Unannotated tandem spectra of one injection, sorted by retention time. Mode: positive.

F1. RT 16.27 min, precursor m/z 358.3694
{106.0782, 12}
{245.3008, 9}
{298.2894, 2}
{313.1861, 2}
{340.3674, 100}
{348.3482, 5}

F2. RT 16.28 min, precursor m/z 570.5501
{121.1052, 4}
{123.1101, 5}
{135.0685, 7}
{137.1176, 3}
{149.1413, 5}
{151.1878, 3}
{153.1571, 3}
{163.1777, 2}
{207.2120, 4}
{225.1966, 46}
{254.2881, 20}
{272.3130, 100}
{283.3040, 2}
{328.3430, 11}
{496.5616, 9}
{514.7037, 2}

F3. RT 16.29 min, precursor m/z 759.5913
{195.1459, 24}
{343.1270, 55}
{419.3461, 40}
{433.3138, 21}
{447.1926, 35}
{462.2765, 28}
{553.7786, 31}
{576.6696, 25}
{585.9731, 25}
{597.7034, 33}
{601.5194, 27}
{618.5532, 49}
{681.5876, 18}
{700.5059, 57}
{701.5126, 100}
{715.5204, 26}
{725.3854, 28}
{741.6964, 46}

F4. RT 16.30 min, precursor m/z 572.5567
{123.0636, 6}
{135.0749, 14}
{136.0945, 9}
{137.1274, 6}
{149.1409, 8}
{150.0471, 8}
{225.1587, 38}
{226.1515, 45}
{227.1508, 10}
{254.2314, 18}
{255.3027, 24}
{272.2497, 79}
{273.2481, 100}
{274.2220, 27}
{328.2719, 8}
{329.2685, 12}
{330.3508, 6}
{498.5771, 10}

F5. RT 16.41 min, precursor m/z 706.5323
{184.0743, 100}
{185.0780, 27}
{186.0788, 13}

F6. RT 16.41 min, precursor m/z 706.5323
{184.0118, 100}
{185.0039, 29}
{186.0124, 12}

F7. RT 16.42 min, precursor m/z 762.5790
{98.0953, 6}
{158.9047, 5}
{161.1527, 6}
{184.0740, 100}
{196.0000, 6}
{229.9204, 6}
{268.1905, 6}
{354.2381, 5}
{397.1654, 6}
{487.0221, 5}
{526.0763, 6}
{550.3377, 6}
{600.8116, 7}

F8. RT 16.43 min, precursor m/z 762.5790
{184.0583, 21}
{450.5319, 7}
{452.4072, 8}
{476.4525, 9}
{478.3029, 4}
{491.4185, 4}
{518.5609, 4}
{524.4880, 6}
{550.4777, 23}
{563.6360, 20}
{576.9581, 5}
{577.6091, 17}
{584.1757, 14}
{621.5184, 100}
{703.7224, 9}
{704.6323, 64}
{719.8763, 4}
{744.6374, 10}

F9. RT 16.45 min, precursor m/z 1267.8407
{726.6617, 44}
{727.7187, 47}
{787.4872, 33}
{826.6313, 29}
{905.5205, 25}
{986.1689, 28}
{995.6966, 58}
{1009.4564, 34}
{1070.8197, 31}
{1071.6857, 29}
{1095.7174, 27}
{1117.6987, 38}
{1136.0370, 24}
{1193.8777, 34}
{1194.8036, 49}
{1209.5723, 100}
{1211.7968, 26}
{1229.8740, 38}

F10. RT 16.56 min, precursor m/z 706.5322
{184.0539, 3}
{184.0743, 100}
{185.0779, 28}
{186.0788, 12}

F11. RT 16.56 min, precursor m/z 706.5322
{183.9896, 100}
{185.0272, 32}
{186.0083, 14}

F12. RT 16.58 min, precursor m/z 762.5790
{158.0550, 3}
{184.0741, 100}
{263.1060, 4}
{271.1109, 3}
{298.0396, 3}
{337.2751, 6}
{388.4298, 6}
{395.1840, 4}
{506.1750, 4}
{579.4910, 6}
{606.6753, 4}
{621.4922, 12}
{644.9302, 4}
{664.4472, 4}
{685.2533, 4}
{736.7242, 4}
{751.4149, 4}

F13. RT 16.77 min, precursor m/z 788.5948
{184.0671, 10}
{450.3787, 3}
{458.2685, 3}
{533.4100, 3}
{575.5864, 4}
{577.4839, 7}
{602.6116, 3}
{603.6833, 34}
{610.7253, 6}
{647.6553, 11}
{728.8798, 8}
{729.5382, 40}
{730.6512, 100}
{742.3897, 5}
{752.9027, 3}
{756.8800, 3}
{769.5696, 9}
{770.6754, 13}

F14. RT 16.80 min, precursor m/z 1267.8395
{263.0143, 14}
{538.6044, 33}
{693.5927, 38}
{726.8561, 14}
{749.5304, 45}
{819.6282, 37}
{859.6414, 27}
{875.9375, 11}
{883.6447, 24}
{898.8588, 22}
{931.8947, 34}
{985.0567, 22}
{985.9341, 24}
{1041.9027, 26}
{1097.3918, 62}
{1153.3213, 100}
{1209.5681, 51}
{1211.8491, 14}

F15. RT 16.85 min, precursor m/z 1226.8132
{875.5173, 3}
{931.6516, 6}
{984.8365, 2}
{985.5444, 7}
{1040.3357, 3}
{1041.5253, 42}
{1095.7938, 4}
{1096.9177, 24}
{1097.6445, 69}
{1098.4623, 3}
{1151.6604, 4}
{1152.3085, 4}
{1153.0767, 35}
{1153.7181, 100}
{1154.3391, 4}

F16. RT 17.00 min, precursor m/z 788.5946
{184.0573, 26}
{476.7297, 5}
{577.5175, 6}
{589.4131, 5}
{603.5922, 27}
{626.9730, 5}
{645.9214, 4}
{647.5784, 25}
{706.5864, 13}
{727.9759, 6}
{729.2768, 19}
{730.5948, 100}
{745.5246, 7}
{746.5637, 4}
{753.7042, 7}
{769.7003, 4}
{770.5505, 12}
{771.6278, 8}

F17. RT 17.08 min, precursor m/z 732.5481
{184.0679, 100}
{185.0606, 28}
{186.0645, 11}
{482.5363, 2}

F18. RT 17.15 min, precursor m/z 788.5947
{159.8339, 4}
{160.0934, 5}
{184.0743, 100}
{318.8619, 5}
{319.0089, 4}
{391.4232, 5}
{423.3239, 5}
{427.2096, 5}
{452.4359, 5}
{489.0179, 5}
{525.0756, 4}
{537.8169, 4}
{603.5374, 24}
{647.5100, 10}
{654.9188, 5}
{669.0353, 4}
{716.4451, 5}
{785.4014, 5}

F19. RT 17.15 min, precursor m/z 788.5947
{184.0056, 9}
{457.3038, 2}
{603.5381, 100}
{647.5261, 35}
{729.5993, 7}
{730.5676, 56}
{732.4945, 8}
{745.4040, 3}

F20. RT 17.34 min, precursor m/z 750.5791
{184.0718, 35}
{185.1588, 5}
{321.3110, 6}
{429.3540, 3}
{437.1499, 5}
{469.4268, 3}
{470.4455, 3}
{496.3461, 6}
{512.4992, 6}
{524.4660, 3}
{565.7556, 5}
{567.5767, 11}
{609.6086, 85}
{610.3951, 4}
{691.6292, 22}
{692.6628, 100}
{707.6747, 10}
{732.7166, 29}

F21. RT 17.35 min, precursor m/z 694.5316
{184.0536, 3}
{184.0743, 100}
{185.0779, 28}
{186.0786, 12}

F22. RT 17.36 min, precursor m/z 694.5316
{184.0615, 100}
{185.0645, 30}
{186.0341, 14}
{570.6193, 2}

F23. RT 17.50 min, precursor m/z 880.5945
{172.1702, 7}
{184.0741, 41}
{253.1882, 6}
{344.6539, 7}
{353.9378, 8}
{357.7934, 7}
{375.1183, 7}
{414.7193, 6}
{465.2343, 7}
{509.2064, 7}
{687.1414, 6}
{738.0476, 6}
{758.1588, 6}
{793.4786, 100}
{817.6868, 11}
{853.3693, 9}
{857.6394, 7}
{878.4298, 6}

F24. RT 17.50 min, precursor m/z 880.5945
{183.9914, 3}
{287.1373, 4}
{596.3184, 2}
{597.4376, 2}
{740.7098, 4}
{751.7471, 2}
{752.5531, 2}
{764.9381, 3}
{779.6456, 3}
{792.5382, 4}
{793.5251, 100}
{794.4548, 6}
{820.5147, 12}
{821.6664, 19}
{822.5314, 2}
{861.9916, 4}
{862.8198, 5}

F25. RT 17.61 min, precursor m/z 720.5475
{184.0744, 100}
{185.0780, 26}
{186.0787, 12}
{720.5455, 16}

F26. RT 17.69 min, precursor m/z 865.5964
{287.0292, 5}
{561.6167, 6}
{582.2323, 3}
{607.8853, 4}
{679.6622, 12}
{680.6595, 100}
{720.4451, 4}
{753.5670, 4}
{780.0109, 8}
{780.8008, 33}
{783.5022, 13}
{788.5104, 4}
{805.5497, 6}
{806.5706, 4}
{807.4483, 8}
{821.5242, 3}
{847.0292, 8}
{847.8257, 13}

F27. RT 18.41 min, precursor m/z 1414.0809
{706.5594, 78}
{707.5978, 100}
{708.5644, 59}
{720.5485, 9}
{721.5767, 18}
{722.5732, 5}
{889.5802, 4}
{890.6123, 6}
{891.5885, 6}
{1355.0675, 6}

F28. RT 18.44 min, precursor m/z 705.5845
{184.0743, 100}
{185.0778, 28}
{186.0786, 12}

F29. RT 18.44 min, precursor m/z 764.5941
{184.0278, 40}
{524.4456, 5}
{579.7092, 4}
{591.5873, 3}
{623.5392, 100}
{706.5504, 38}
{746.5836, 13}

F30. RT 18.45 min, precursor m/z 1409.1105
{685.6288, 2}
{703.5869, 57}
{704.6223, 2}
{706.5281, 77}
{717.6093, 2}
{720.5764, 9}
{886.5986, 2}
{887.9579, 3}
{889.5706, 100}

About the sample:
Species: Homo sapiens
Mass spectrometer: LTQ Orbitrap Velos
Strain: HEK293T
Material: cells
Time: 48 h
Treatment: viral protein orf7b plasmid
Title: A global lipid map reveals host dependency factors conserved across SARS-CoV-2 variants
